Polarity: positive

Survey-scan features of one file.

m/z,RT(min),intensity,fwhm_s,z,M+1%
158.963,0.36,7.7e1,25,-,-
109.998,0.71,8.0e2,3,-,-
223.987,0.71,6.0e2,5,-,-
640.878,0.71,5.2e2,3,-,-
182.960,0.71,5.1e2,4,-,-
638.879,0.71,4.5e2,4,-,-
639.880,0.71,4.1e2,4,-,-
200.972,0.71,4.0e2,4,-,-
641.876,0.71,3.8e2,4,-,-
112.006,0.71,3.1e2,5,-,-
642.877,0.71,3.0e2,4,-,-
382.926,0.71,2.9e2,4,-,-
671.832,0.71,2.5e2,4,1,64
669.834,0.71,2.4e2,4,-,-
225.986,0.71,2.2e2,3,-,-
384.926,0.71,2.2e2,4,-,-
140.962,0.71,1.9e2,5,-,-
184.961,0.71,1.9e2,4,1,20
183.963,0.71,1.8e2,3,-,-
383.928,0.71,1.7e2,4,-,-
643.868,0.71,1.5e2,3,-,-
202.972,0.71,1.3e2,3,-,-
151.036,0.71,1.2e2,5,-,-
415.879,0.71,1.2e2,3,-,-
412.924,0.71,1.1e2,3,-,-
612.883,0.71,1.0e2,3,-,-
214.918,0.71,8.1e1,4,-,-
498.904,0.71,7.5e1,4,-,-
755.843,0.71,7.3e1,3,1,75
254.943,0.72,2.2e2,4,-,-
224.991,0.72,2.2e2,3,-,-
268.948,0.72,1.8e2,4,-,-
410.922,0.72,1.2e2,4,-,-
526.900,0.72,1.1e2,3,-,-
231.927,0.72,9.3e1,2,-,-
411.924,0.72,9.1e1,4,-,-
610.885,0.72,8.4e1,3,-,-
386.921,0.72,7.8e1,4,-,-
613.871,0.72,7.8e1,4,-,-
611.884,0.72,7.6e1,3,-,-
255.944,0.72,7.5e1,4,-,-
555.856,0.72,7.2e1,3,-,-
111.009,0.73,2.9e2,4,-,-
213.917,0.73,2.4e2,4,-,-
413.880,0.73,1.9e2,4,-,-
114.989,0.73,1.8e2,4,-,-
270.945,0.73,9.8e1,5,-,-
128.021,0.74,1.3e2,5,-,-
201.975,0.74,1.2e2,4,-,-
299.904,0.74,1.0e2,4,-,-
320.864,0.76,1.1e3,2,-,-
526.754,0.78,2.9e2,3,-,-
190.911,0.78,1.1e2,3,-,-
546.726,0.78,9.9e1,2,-,-
544.725,0.79,3.6e2,3,-,-
800.568,0.79,1.8e2,2,-,-
374.810,0.79,1.4e2,3,-,-
710.643,0.79,1.2e2,3,-,-
207.891,0.79,7.3e1,3,-,-
290.843,0.79,3.0e3,3,-,-
206.880,0.79,1.7e3,3,-,-
122.923,0.79,1.1e3,4,-,-
292.846,0.79,9.7e2,3,-,-
542.727,0.79,7.4e2,3,-,-
458.766,0.79,6.4e2,3,-,-
208.885,0.79,5.3e2,3,-,-
380.767,0.79,3.6e2,3,-,-
460.766,0.79,3.1e2,3,-,-
716.609,0.79,2.4e2,3,-,-
124.924,0.79,2.0e2,3,-,-
294.848,0.79,1.6e2,3,-,-
974.469,0.79,8.5e1,2,-,-
712.645,0.79,7.6e1,3,-,-
534.706,0.80,2.5e2,2,-,-
208.972,0.81,5.6e2,2,-,-
112.896,0.81,5.1e2,2,-,-
222.988,0.82,5.6e2,2,-,-
175.118,0.82,4.2e2,3,-,-
204.869,0.82,1.8e2,2,-,-
185.032,0.83,9.0e2,2,-,-
340.802,0.83,1.1e2,2,-,-
187.033,0.83,7.8e1,3,-,-
134.046,0.84,7.6e1,2,-,-
174.895,0.85,1.5e2,2,-,-
148.058,0.85,6.0e2,6,-,-
147.075,0.86,5.3e2,4,-,-
104.070,0.86,2.1e2,3,-,-
215.018,0.86,1.6e2,3,-,-
102.054,0.86,1.6e2,3,-,-
219.027,0.88,2.1e2,4,-,-
455.112,0.89,9.6e2,3,-,-
249.037,0.89,1.1e2,3,-,-
564.212,0.89,7.7e1,2,-,-
293.063,0.90,5.9e2,3,-,-
138.053,0.90,3.6e2,3,-,-
457.109,0.90,1.4e2,2,-,-
263.015,0.90,5.7e2,16,-,-
116.067,0.91,4.6e2,2,-,-
490.176,0.91,4.2e2,5,1,20
489.191,0.91,3.0e2,6,-,-
193.072,0.91,9.0e1,4,-,-
543.125,0.92,1.2e3,3,1,21
276.118,0.92,4.9e2,3,-,-
705.179,0.92,3.8e2,3,1,34
161.092,0.92,2.3e2,4,-,-
685.233,0.92,1.5e2,3,-,-
432.170,0.92,1.5e2,4,-,-
652.226,0.92,9.7e1,3,-,-
109.028,0.92,7.6e1,3,-,-
325.111,0.93,8.2e2,4,1,16
343.123,0.93,4.2e2,2,1,16
363.068,0.93,3.6e2,2,1,22
127.038,0.93,3.5e2,3,1,9
505.173,0.93,2.6e2,3,-,-
145.049,0.93,2.3e2,3,-,-
289.092,0.93,1.6e2,2,-,-
523.187,0.93,1.5e2,2,-,-
361.134,0.93,1.5e2,2,-,-
163.061,0.93,1.5e2,2,-,-
867.248,0.93,1.3e2,3,-,-
1047.292,0.93,1.3e2,3,-,-
527.145,0.93,1.1e2,2,-,-
1029.294,0.93,9.6e1,2,-,-
271.084,0.93,8.1e1,2,-,-
348.069,0.94,6.4e2,3,1,17
503.205,0.94,3.4e2,4,-,-
219.100,0.94,9.2e1,4,-,-
1209.350,0.94,8.1e1,2,1,48
1065.305,0.95,2.2e2,3,1,37
707.203,0.95,1.2e2,5,1,30
1750.026,0.95,8.8e1,3,2,110
462.186,0.95,7.2e1,5,-,-
381.060,0.96,3.5e3,11,-,-
382.078,0.96,9.2e2,10,-,-
383.078,0.96,7.3e2,10,1,16
723.189,0.96,5.4e2,4,1,28
365.103,0.96,4.7e2,10,1,15
460.200,0.96,4.1e2,4,1,20
1407.407,0.96,1.4e2,4,1,81
476.161,0.96,1.4e2,11,-,-
381.546,0.96,7.6e1,4,-,-
738.141,0.96,1.1e2,9,-,-
1139.243,0.96,8.0e1,6,-,-
134.046,0.96,7.4e1,11,-,-
118.086,0.97,2.5e2,3,-,-
277.032,0.97,2.1e2,8,-,-
242.990,1.00,3.8e2,4,-,-
623.056,1.00,1.1e2,3,-,-
859.111,1.01,1.2e2,7,-,-
516.998,1.01,1.2e2,6,-,-
797.126,1.01,1.2e2,7,-,-
738.149,1.04,9.4e1,9,-,-
739.148,1.05,7.4e1,10,-,-
382.078,1.23,1.4e2,4,-,-
276.116,1.23,1.6e2,5,-,-
276.121,1.24,1.3e2,5,-,-
365.103,1.26,7.8e1,14,-,-
460.198,1.31,1.0e2,2,-,-
543.115,1.31,7.4e1,4,-,-
118.086,1.32,2.4e2,3,-,-
484.113,1.32,2.0e2,2,-,-
348.066,1.33,8.5e2,3,1,13
161.093,1.33,1.9e2,3,-,-
364.070,1.33,8.6e1,3,-,-
185.008,1.34,1.1e2,6,-,-
150.058,1.43,1.6e2,6,-,-
133.033,1.43,9.3e1,6,-,-
381.079,1.47,1.7e2,12,-,-
664.114,1.49,1.2e2,4,1,25
123.049,1.50,8.5e1,7,-,-
143.033,1.50,7.5e1,5,-,-
242.990,1.51,2.7e2,5,-,-
169.012,1.51,2.6e2,5,-,-
113.024,1.51,9.5e1,4,-,-
449.971,1.51,7.7e1,3,-,-
393.982,1.52,1.6e2,5,1,23
437.974,1.52,1.5e2,4,-,-
129.018,1.53,1.8e2,5,-,-
139.003,1.53,1.7e2,4,-,-
438.980,1.53,1.3e2,3,-,-
337.089,1.56,2.2e2,4,2,27
123.042,1.80,3.7e2,5,1,10
322.082,1.82,3.6e2,3,-,-
643.164,1.82,3.1e2,3,1,29
514.125,1.82,8.9e1,3,-,-
330.060,1.83,1.8e2,3,1,19
130.051,1.83,9.9e1,4,-,-
332.135,1.84,2.6e2,3,1,17
113.035,1.85,9.9e1,4,-,-
147.043,1.88,8.6e1,5,-,-
524.193,1.88,7.4e1,5,-,-
165.052,1.89,4.4e2,8,-,-
136.074,1.89,2.4e2,5,1,13
613.154,1.89,2.2e2,3,-,-
183.084,1.89,9.4e1,4,-,-
182.077,1.89,6.3e2,5,-,-
346.055,1.89,2.4e2,3,1,9
307.080,1.89,2.2e2,4,2,24
289.974,1.89,8.1e1,4,-,-
830.290,1.89,7.5e1,4,-,-
101.023,1.90,1.8e2,5,-,-
132.099,1.96,3.4e2,3,-,-
136.060,1.99,4.1e2,3,-,-
269.110,1.99,4.0e2,3,-,-
270.109,1.99,7.9e1,4,-,-
649.212,2.01,8.1e1,3,-,-
780.310,2.03,1.8e2,2,-,-
132.097,2.05,5.3e2,3,-,-
152.056,2.06,2.6e2,4,-,-
284.101,2.06,1.8e2,3,-,-
133.106,2.06,7.3e1,4,-,-
346.114,2.11,2.0e2,4,1,16
261.142,2.19,1.0e2,4,-,-
247.129,2.47,1.1e2,3,-,-
349.991,2.52,7.8e1,3,-,-
166.081,2.55,7.0e2,3,-,-
121.084,2.55,1.1e2,3,-,-
131.051,2.55,7.5e1,3,-,-
167.091,2.56,1.4e2,4,-,-
137.060,2.60,7.9e1,3,-,-
368.098,2.62,8.0e1,4,-,-
384.114,2.65,2.1e2,3,-,-
203.140,2.66,9.4e1,3,-,-
220.115,2.71,4.6e2,3,-,-
219.052,2.78,1.4e2,4,-,-
404.150,2.79,7.3e1,3,-,-
219.049,2.86,1.9e2,4,-,-
203.137,2.86,1.2e2,3,-,-
319.134,2.93,7.4e1,3,-,-
474.169,2.93,5.5e2,3,1,23
298.096,3.04,1.1e2,3,-,-
501.122,3.07,2.3e2,3,-,-
231.171,3.10,7.2e1,4,-,-
235.143,3.11,2.5e2,3,-,-
229.154,3.11,9.3e1,7,-,-
448.191,3.15,6.5e2,3,1,26
700.143,3.15,7.2e1,3,-,-
205.096,3.21,3.8e2,3,-,-
188.067,3.22,5.5e2,3,1,24
593.195,3.22,1.1e2,2,-,-
406.135,3.23,7.5e1,3,-,-
307.168,3.24,1.5e2,4,1,23
561.236,3.27,1.8e2,4,1,23
265.154,3.35,9.0e1,3,-,-
158.962,3.37,8.4e1,89,-,-
147.044,3.44,9.6e1,5,1,15
611.159,3.52,9.4e1,3,-,-
438.187,3.58,3.6e2,7,-,-
279.138,3.58,8.5e1,3,-,-
582.148,3.62,1.8e3,3,1,29
580.140,3.62,1.3e2,3,-,-
613.134,3.62,1.1e2,4,-,-
579.131,3.62,8.2e1,3,-,-
439.191,3.64,8.5e1,7,-,-
177.055,3.66,1.7e2,3,-,-
401.157,3.71,1.1e2,4,-,-
158.963,3.75,8.9e1,11,-,-
408.176,3.77,2.4e2,3,-,-
595.161,3.79,2.7e2,4,-,-
597.148,3.80,7.4e1,6,-,-
582.147,3.81,3.5e3,5,1,24
1161.286,3.81,2.8e2,4,1,69
580.139,3.81,2.6e2,4,-,-
1741.425,3.81,2.5e2,3,-,-
613.138,3.81,1.8e2,4,1,32
608.099,3.81,9.6e1,6,2,49
607.600,3.81,7.3e1,3,-,-
563.138,3.81,2.2e2,7,1,28
579.126,3.81,1.9e2,3,-,-
579.135,3.82,1.5e2,5,-,-
597.139,3.82,7.6e1,5,-,-
727.205,3.85,8.3e1,3,-,-
408.179,3.86,2.6e2,3,-,-
245.186,3.87,1.6e2,3,-,-
1146.300,3.89,9.6e1,2,-,-
566.152,3.90,2.2e3,3,1,21
547.139,3.90,2.3e2,3,1,34
233.084,3.90,1.0e2,3,-,-
1129.289,3.90,9.2e1,2,1,66
612.159,3.94,1.9e3,3,1,26
449.105,3.94,1.7e2,3,1,26
610.150,3.94,1.5e2,4,-,-
664.064,3.94,1.4e2,3,1,62
643.147,3.94,1.1e2,2,-,-
515.133,3.95,2.3e2,3,-,-
610.143,3.95,1.3e2,3,-,-
727.204,3.99,1.6e2,5,1,43
422.155,3.99,8.9e1,4,-,-
595.161,4.01,2.8e2,3,1,35
209.152,4.03,1.4e2,4,-,-
652.804,4.04,1.1e2,3,1,30
245.186,4.06,1.7e2,4,-,-
1693.437,4.07,3.4e2,3,1,93
1129.292,4.07,3.4e2,3,1,47
1182.204,4.07,1.1e2,3,-,-
566.152,4.08,4.1e3,3,1,22
547.139,4.08,4.8e2,3,1,29
565.715,4.08,1.2e2,3,-,-
957.133,4.08,1.1e2,3,1,31
956.121,4.09,1.0e2,3,-,-
727.202,4.09,1.0e2,4,1,44
341.082,4.10,1.6e2,3,-,-
340.070,4.11,8.2e2,3,-,-
730.043,4.11,2.1e2,3,1,63
1068.100,4.11,1.2e2,2,1,82
437.990,4.11,1.1e2,4,1,28
611.157,4.12,1.6e2,4,-,-
449.098,4.13,1.8e3,3,-,-
451.108,4.13,1.1e2,4,-,-
450.108,4.14,4.5e2,3,1,22
1129.299,4.16,9.3e1,4,1,75
618.064,4.17,7.3e1,3,-,-
566.152,4.18,2.6e3,4,1,23
547.139,4.18,3.0e2,3,1,34
1183.200,4.18,7.5e1,3,-,-
236.178,4.26,4.9e2,3,-,-
596.162,4.30,2.4e3,4,1,25
433.110,4.30,3.1e2,3,-,-
648.078,4.30,1.7e2,4,-,-
649.079,4.30,1.3e2,3,1,32
1243.224,4.30,9.1e1,2,-,-
636.236,4.30,7.3e1,2,-,-
480.216,4.35,7.8e2,4,1,25
179.068,4.39,1.3e2,3,-,-
595.159,4.40,5.8e2,4,-,-
179.072,4.41,1.3e2,3,-,-
757.186,4.41,6.1e3,4,1,46
787.198,4.43,5.6e3,3,1,35
626.173,4.43,2.0e3,3,1,26
482.234,4.43,7.4e2,3,1,30
463.121,4.43,1.1e2,2,1,33
819.188,4.43,8.9e1,2,-,-
679.087,4.43,7.3e1,3,-,-
219.102,4.44,8.9e1,3,-,-
678.087,4.44,8.6e1,3,-,-
679.101,4.44,7.3e1,5,-,-
535.141,4.46,6.7e2,5,1,27
480.218,4.47,7.3e2,3,1,31
579.168,4.49,1.0e2,4,-,-
482.234,4.51,5.7e2,3,1,22
771.216,4.52,7.2e1,5,-,-
653.130,4.53,1.3e2,3,-,-
596.159,4.53,8.4e1,4,-,-
683.138,4.54,7.9e2,3,1,36
565.142,4.54,7.5e1,6,-,-
279.170,4.56,1.0e2,3,-,-
433.109,4.57,4.1e2,2,1,27
496.213,4.57,7.2e1,3,-,-
758.191,4.59,1.1e2,4,-,-
158.961,4.59,9.5e1,20,1,11
787.203,4.60,1.7e2,4,-,-
347.166,4.62,9.4e1,4,-,-
503.183,4.66,1.0e3,3,1,29
339.067,4.66,4.6e2,3,-,-
311.126,4.66,3.0e2,3,-,-
341.135,4.66,2.8e2,3,-,-
538.226,4.66,1.5e2,3,1,39
520.192,4.66,1.5e2,3,1,35
358.139,4.66,1.2e2,2,-,-
137.062,4.66,7.5e1,3,-,-
340.076,4.66,7.5e1,4,-,-
323.128,4.67,2.3e2,3,-,-
341.140,4.67,2.2e2,4,-,-
593.147,4.67,1.5e2,5,1,40
757.188,4.68,4.6e2,3,1,41
787.197,4.68,1.3e2,3,1,44
147.044,4.70,1.6e2,3,-,-
331.151,4.70,1.4e2,4,-,-
463.121,4.73,3.0e2,3,1,25
449.105,4.74,2.9e2,3,1,27
339.073,4.77,1.9e2,4,-,-
321.059,4.79,2.3e2,4,1,16
577.155,4.80,8.3e1,9,1,48
577.146,4.81,9.3e1,16,1,43
855.132,4.85,8.3e1,2,-,-
802.218,4.85,2.8e3,3,1,26
741.192,4.87,6.6e3,4,1,33
331.077,4.88,7.9e2,3,-,-
493.129,4.88,7.9e2,3,1,24
177.053,4.88,1.1e2,4,-,-
771.188,4.89,1.1e4,3,-,-
772.209,4.89,3.9e3,4,1,24
824.122,4.89,8.8e1,5,-,-
825.125,4.90,9.6e1,5,-,-
655.182,4.92,4.4e2,3,1,33
385.132,4.92,1.1e2,5,-,-
509.126,4.92,8.8e1,3,-,-
347.073,4.93,1.4e2,3,-,-
207.066,4.96,7.5e1,4,-,-
355.122,4.97,7.5e1,4,1,22
355.116,5.00,7.4e1,4,-,-
639.185,5.04,1.8e3,4,1,35
209.155,5.04,1.3e2,3,-,-
371.205,5.04,1.1e2,3,-,-
609.176,5.07,1.5e2,5,-,-
577.149,5.11,9.7e2,3,1,29
625.171,5.12,5.3e2,3,1,30
158.963,5.13,1.0e2,38,-,-
741.195,5.14,8.2e2,3,1,39
317.028,5.14,1.7e2,5,-,-
